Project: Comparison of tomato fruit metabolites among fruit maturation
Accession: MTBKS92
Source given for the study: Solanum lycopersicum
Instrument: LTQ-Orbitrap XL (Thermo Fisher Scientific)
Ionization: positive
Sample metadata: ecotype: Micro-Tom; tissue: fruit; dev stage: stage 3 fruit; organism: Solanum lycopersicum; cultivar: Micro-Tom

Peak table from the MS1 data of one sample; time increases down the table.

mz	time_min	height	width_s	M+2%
1279.121	20.84	2.8e5	27	-
431.864	20.84	1.6e5	11	-
852.867	20.84	1.5e5	10	-
444.751	20.84	9.7e4	14	-
525.778	20.84	9.4e4	20	-
378.730	20.84	8.6e4	11	-
646.046	20.84	8.1e4	22	-
535.795	20.84	7.5e4	15	-
592.371	20.84	5.5e4	7	-
1048.533	20.84	4.8e4	23	-
435.128	20.86	4.0e5	11	-
662.262	20.86	4.0e5	24	-
855.393	20.86	1.5e5	24	-
199.248	20.86	1.4e5	28	-
189.746	20.86	8.9e4	29	-
667.792	20.86	7.1e4	15	-
861.381	20.86	6.6e4	7	-
189.708	20.86	5.5e4	27	-
437.190	20.89	2.5e5	31	-
442.180	20.89	2.5e5	22	-
199.251	20.89	1.5e5	22	-
647.786	20.89	1.0e5	10	-
161.080	20.89	8.8e4	29	-
1443.651	20.89	8.7e4	8	-
658.792	20.89	8.7e4	31	-
1442.984	20.89	8.3e4	8	-
189.755	20.89	7.7e4	30	-
577.559	20.89	5.5e4	10	-
644.338	20.91	2.1e5	15	-
644.301	20.91	1.4e5	6	-
612.411	20.91	1.3e5	16	-
1443.319	20.91	9.2e4	7	-
1169.583	20.91	6.7e4	10	-
450.358	20.91	5.5e4	16	-
939.943	20.91	4.9e4	7	-
212.092	20.93	2.0e5	263	-
608.898	20.93	1.1e5	8	-
671.290	20.93	1.0e5	23	-
737.818	20.93	6.6e4	22	-
614.222	20.93	5.7e4	7	-
197.081	20.93	4.8e4	30	-
178.086	20.93	4.5e4	8	-
949.261	20.96	3.1e5	8	-
1068.559	20.96	2.4e5	11	16
355.102	20.96	2.1e5	10	-
692.313	20.96	1.4e5	8	-
431.530	20.96	1.2e5	14	-
1160.447	20.96	1.0e5	7	-
327.495	20.96	7.8e4	24	-
1037.086	20.96	5.7e4	8	-
915.852	20.96	5.2e4	13	-
912.843	20.96	4.8e4	9	-
163.039	20.98	2.5e5	11	-
1050.288	20.98	2.1e5	7	22
920.829	20.98	2.0e5	8	-
543.296	20.98	1.7e5	11	-
920.326	20.98	9.5e4	11	-
199.252	20.98	6.9e4	18	-
1032.538	20.98	5.8e4	27	-
613.414	20.98	5.0e4	14	-
100.321	20.98	5.0e4	9	-
100.265	20.98	4.6e4	7	-
534.161	21.00	1.2e5	10	-
1033.261	21.00	9.1e4	8	-
337.092	21.00	5.8e4	10	-
668.400	21.11	7.3e4	23	-
542.288	21.11	5.8e4	11	-
610.395	21.13	9.2e4	12	-
534.248	21.13	7.4e4	12	-
731.328	21.13	5.3e4	17	-
666.385	21.16	2.8e5	11	-
549.296	21.16	2.3e5	11	-
624.411	21.16	1.7e5	11	-
539.775	21.16	1.4e5	11	-
620.801	21.16	1.1e5	11	-
427.145	21.16	5.5e4	11	-
209.154	21.16	4.9e4	13	-
1240.596	21.19	2.3e5	13	29
1284.586	21.19	2.0e5	11	35
1080.559	21.19	1.2e5	11	-
388.175	21.21	3.2e5	15	-
567.255	21.21	1.3e5	14	-
371.316	21.21	5.9e4	302	-
235.185	21.21	4.7e4	18	-
248.113	21.24	8.9e4	130	-
129.055	21.24	6.6e4	105	-
679.297	21.24	4.8e4	10	-
839.335	21.26	7.0e4	13	-
207.065	21.26	6.0e4	231	-
857.345	21.29	5.7e4	12	-
550.228	21.31	1.7e5	17	-
638.320	21.31	7.4e4	12	-
968.506	21.33	8.6e4	11	-
259.191	21.37	8.7e4	10	-
130.526	21.37	6.5e4	26	-
577.726	21.37	6.1e4	5	-
146.081	21.37	4.5e4	36	-
199.257	21.40	6.3e4	16	-
616.340	21.42	6.9e4	10	-
919.601	21.42	6.5e4	17	-
